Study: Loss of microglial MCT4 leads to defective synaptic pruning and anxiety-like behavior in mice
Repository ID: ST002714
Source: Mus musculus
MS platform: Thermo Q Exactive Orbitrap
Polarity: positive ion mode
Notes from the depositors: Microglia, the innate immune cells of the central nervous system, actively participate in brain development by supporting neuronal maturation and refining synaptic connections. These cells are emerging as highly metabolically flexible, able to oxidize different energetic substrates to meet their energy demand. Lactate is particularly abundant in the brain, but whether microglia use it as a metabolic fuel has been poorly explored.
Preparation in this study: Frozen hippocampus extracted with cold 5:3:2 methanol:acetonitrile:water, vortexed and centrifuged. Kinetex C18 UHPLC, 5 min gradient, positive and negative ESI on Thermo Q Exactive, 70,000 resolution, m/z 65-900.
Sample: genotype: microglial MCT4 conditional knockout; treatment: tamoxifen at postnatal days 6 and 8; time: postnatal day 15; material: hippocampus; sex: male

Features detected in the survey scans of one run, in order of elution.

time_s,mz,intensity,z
145,821.530,4.9e3,-
145,87.399,4.8e3,-
145,523.360,3.9e3,-
145,849.560,3.4e3,-
145,719.579,3.3e3,-
145,89.953,3.3e3,-
145,650.440,2.9e3,-
145,147.978,2.9e3,-
145,92.732,2.7e3,-
145,796.526,2.7e3,-
145,115.070,2.5e3,-
145,89.617,2.4e3,-
145,87.510,2.2e3,-
145,721.559,2.1e3,-
145,774.538,2.1e3,-
145,838.536,2.0e3,-
145,384.348,2.0e3,-
145,737.579,1.9e3,-
145,92.843,1.7e3,-
145,81.729,1.7e3,-
145,345.283,1.7e3,-
145,136.048,1.7e3,-
145,526.293,3.4e4,1
145,89.507,1.1e4,-
145,799.039,2.1e3,-
147,124.087,8.4e4,-
147,554.288,8.1e4,1
147,104.107,5.8e4,-
147,816.555,3.8e4,1
147,84.058,1.8e4,-
147,102.091,1.4e4,-
147,84.284,7.0e3,-
147,398.327,6.6e3,-
147,118.086,5.9e3,-
147,90.177,5.4e3,-
147,102.034,4.1e3,-
147,89.953,3.2e3,-
147,78.503,2.7e3,-
147,185.115,2.6e3,-
147,90.727,2.0e3,-
147,781.594,1.9e3,-
148,228.233,4.0e4,1
148,330.229,3.1e3,-
148,307.212,2.4e3,-
149,87.510,1.7e3,-
150,254.248,2.3e5,1
150,252.175,1.9e3,-
150,124.087,6.2e4,-
150,367.337,5.1e4,1
150,448.343,1.3e4,-
150,87.398,3.3e3,-
150,879.573,2.8e3,-
151,84.058,1.3e4,-
151,312.327,2.5e3,-
152,502.293,2.8e4,1
152,111.520,2.4e4,-
152,81.988,2.5e3,-
152,174.938,1.8e3,-
152,494.810,1.7e3,-
152,158.045,1.7e3,-
152,530.288,3.2e4,1
152,86.951,1.9e4,-
152,90.177,4.7e3,-
152,84.395,2.9e3,-
152,92.843,1.8e3,-
152,117.111,1.7e3,-
153,280.264,1.4e5,1
153,84.619,2.7e4,-
153,84.058,1.4e4,-
153,90.065,1.2e4,-
153,263.237,8.0e3,-
153,140.082,2.0e3,-
153,146.981,2.5e5,-
153,526.293,7.7e4,1
153,407.756,1.8e4,-
153,731.543,7.4e3,-
153,84.731,6.7e3,-
153,790.621,6.5e3,-
153,830.568,5.4e3,-
153,821.530,5.0e3,-
153,772.584,4.4e3,-
153,208.016,4.1e3,-
153,774.601,3.3e3,-
153,78.503,3.3e3,-
153,92.732,3.1e3,-
153,397.325,2.9e3,-
153,87.510,2.8e3,-
153,233.079,2.7e3,-
153,89.617,2.5e3,-
153,81.729,2.4e3,-
153,478.331,2.4e3,-
153,189.053,2.3e3,-
153,410.849,2.1e3,-
153,746.514,2.1e3,-
153,580.362,2.1e3,-
153,91.006,2.0e3,-
153,745.591,1.8e3,-
153,209.013,1.8e3,-
153,483.328,1.6e3,-
154,808.586,1.7e5,1
